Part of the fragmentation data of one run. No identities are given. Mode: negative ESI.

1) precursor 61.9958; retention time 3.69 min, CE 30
  (61.9870, 100%)

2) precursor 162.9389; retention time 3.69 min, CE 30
  (61.9870, 100%)
  (116.9197, 8%)

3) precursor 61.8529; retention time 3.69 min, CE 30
  (61.9870, 100%)

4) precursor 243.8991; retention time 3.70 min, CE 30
  (61.9870, 100%)
  (197.9060, 43%)
  (243.8993, 38%)

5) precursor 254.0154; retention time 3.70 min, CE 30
  (61.9870, 100%)
  (161.9129, 5%)

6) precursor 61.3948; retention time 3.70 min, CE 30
  (61.3932, 38%)
  (61.3973, 31%)
  (61.8529, 100%)

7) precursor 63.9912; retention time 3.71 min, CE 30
  (63.9913, 100%)

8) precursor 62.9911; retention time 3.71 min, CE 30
  (62.9841, 100%)
  (62.9910, 31%)

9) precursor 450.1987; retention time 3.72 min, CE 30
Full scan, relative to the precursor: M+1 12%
  (61.9870, 100%)
  (146.9651, 6%)
  (225.1137, 4%)

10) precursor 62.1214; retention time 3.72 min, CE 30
  (61.9870, 100%)

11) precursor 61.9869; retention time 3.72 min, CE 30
  (61.9870, 100%)

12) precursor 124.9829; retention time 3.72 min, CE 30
  (57.4799, 12%)
  (60.4679, 13%)
  (61.9871, 100%)
  (70.6864, 13%)
  (81.6222, 13%)
  (96.9920, 28%)
  (118.1989, 14%)

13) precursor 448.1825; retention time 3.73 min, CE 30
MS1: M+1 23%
  (61.9870, 100%)

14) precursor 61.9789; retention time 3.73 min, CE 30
  (61.9870, 100%)

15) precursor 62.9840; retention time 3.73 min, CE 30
  (62.9841, 100%)
  (62.9910, 31%)

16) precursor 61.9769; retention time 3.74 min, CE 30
  (61.9870, 100%)

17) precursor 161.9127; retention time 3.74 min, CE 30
  (61.9871, 3%)
  (115.9195, 100%)
  (161.9127, 28%)

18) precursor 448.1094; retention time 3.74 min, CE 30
  (61.9870, 100%)

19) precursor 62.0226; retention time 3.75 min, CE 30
  (61.9870, 100%)

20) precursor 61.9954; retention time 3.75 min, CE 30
  (61.9870, 100%)

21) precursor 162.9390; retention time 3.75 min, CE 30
  (61.9870, 100%)
  (116.9197, 7%)

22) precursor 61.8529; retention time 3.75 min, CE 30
  (61.9870, 100%)

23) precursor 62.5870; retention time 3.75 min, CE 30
  (61.9869, 100%)
  (62.9839, 3%)
  (62.9910, 1%)

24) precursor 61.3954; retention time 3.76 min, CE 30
  (61.3935, 35%)
  (61.3975, 17%)
  (61.4204, 8%)
  (61.5800, 12%)
  (61.8520, 100%)

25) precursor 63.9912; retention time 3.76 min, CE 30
  (63.9913, 100%)

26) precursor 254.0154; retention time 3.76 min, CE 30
  (61.9870, 100%)

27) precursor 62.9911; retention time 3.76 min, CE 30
  (62.9841, 100%)
  (62.9909, 31%)

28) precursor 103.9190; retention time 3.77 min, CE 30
  (103.8979, 1%)
  (103.9191, 100%)

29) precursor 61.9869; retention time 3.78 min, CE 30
  (61.9870, 100%)

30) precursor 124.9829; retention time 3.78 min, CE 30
  (61.9870, 100%)
  (62.5153, 11%)
  (63.3855, 13%)
  (96.9919, 29%)
  (98.6157, 13%)

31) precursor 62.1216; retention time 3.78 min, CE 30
  (61.9870, 100%)

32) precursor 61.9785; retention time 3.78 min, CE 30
  (61.9870, 100%)

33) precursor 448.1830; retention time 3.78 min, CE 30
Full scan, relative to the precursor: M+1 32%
  (61.9870, 100%)

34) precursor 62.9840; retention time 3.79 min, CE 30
  (62.9841, 100%)
  (62.9909, 31%)

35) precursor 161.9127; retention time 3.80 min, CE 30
  (115.9195, 100%)
  (161.9128, 31%)

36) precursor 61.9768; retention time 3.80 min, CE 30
  (61.9870, 100%)

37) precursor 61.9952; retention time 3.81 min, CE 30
  (61.9870, 100%)

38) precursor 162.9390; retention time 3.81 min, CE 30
  (61.9870, 100%)
  (116.9197, 15%)

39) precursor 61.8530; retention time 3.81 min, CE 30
  (61.9870, 100%)

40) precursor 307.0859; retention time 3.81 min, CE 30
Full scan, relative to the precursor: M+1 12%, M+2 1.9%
  (59.0125, 12%)
  (96.9589, 50%)
  (227.1288, 28%)
  (307.0861, 100%)

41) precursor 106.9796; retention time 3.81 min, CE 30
  (79.9561, 35%)
  (80.9639, 8%)
  (106.9797, 100%)

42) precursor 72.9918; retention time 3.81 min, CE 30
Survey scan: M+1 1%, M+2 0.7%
  (72.9918, 100%)

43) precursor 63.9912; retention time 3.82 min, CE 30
  (63.9913, 100%)

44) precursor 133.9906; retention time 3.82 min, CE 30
  (80.9639, 100%)
  (133.9910, 19%)

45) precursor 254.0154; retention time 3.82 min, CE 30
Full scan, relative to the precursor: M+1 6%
  (61.9870, 100%)

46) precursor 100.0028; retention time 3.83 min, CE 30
  (72.9918, 100%)

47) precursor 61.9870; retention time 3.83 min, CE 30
  (61.9870, 100%)

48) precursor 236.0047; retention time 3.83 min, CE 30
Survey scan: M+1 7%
  (61.9870, 100%)
  (142.9979, 4%)
  (173.0088, 4%)

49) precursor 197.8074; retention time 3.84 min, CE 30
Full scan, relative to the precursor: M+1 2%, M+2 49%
  (61.9871, 6%)
  (154.0306, 3%)
  (160.8413, 31%)
  (162.8383, 84%)
  (197.8074, 100%)

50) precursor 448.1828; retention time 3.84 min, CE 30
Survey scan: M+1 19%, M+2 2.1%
  (61.9870, 100%)

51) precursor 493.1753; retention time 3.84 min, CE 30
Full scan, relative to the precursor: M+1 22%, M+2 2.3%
  (79.9561, 3%)
  (106.9797, 100%)

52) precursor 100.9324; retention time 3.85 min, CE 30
  (54.9286, 1%)
  (73.0282, 3%)
  (73.9954, 1%)
  (100.9323, 100%)

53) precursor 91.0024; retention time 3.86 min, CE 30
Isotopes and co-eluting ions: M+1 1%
  (85.9633, 100%)

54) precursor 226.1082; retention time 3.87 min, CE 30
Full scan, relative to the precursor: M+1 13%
  (72.0442, 4%)
  (154.1228, 100%)
  (180.1025, 17%)
  (180.8301, 12%)
  (182.1181, 92%)
  (226.1084, 100%)

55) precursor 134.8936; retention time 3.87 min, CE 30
  (99.9246, 2%)
  (134.8936, 100%)

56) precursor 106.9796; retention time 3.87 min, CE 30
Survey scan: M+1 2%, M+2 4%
  (79.9561, 33%)
  (80.9639, 9%)
  (106.9797, 100%)

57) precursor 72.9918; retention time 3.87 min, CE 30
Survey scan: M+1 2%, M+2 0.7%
  (53.9393, 1%)
  (62.0424, 1%)
  (72.9918, 100%)

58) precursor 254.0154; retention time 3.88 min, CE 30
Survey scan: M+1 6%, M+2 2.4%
  (61.9870, 100%)

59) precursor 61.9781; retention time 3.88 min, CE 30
  (61.9870, 100%)

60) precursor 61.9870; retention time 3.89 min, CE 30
  (61.9870, 100%)

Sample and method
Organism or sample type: Arabidopsis thaliana
Acquired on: Thermo Q Exactive HF hybrid Orbitrap
This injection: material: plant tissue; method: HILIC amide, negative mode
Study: Arabidopsis Nit1 knockout metabolomics
Accession: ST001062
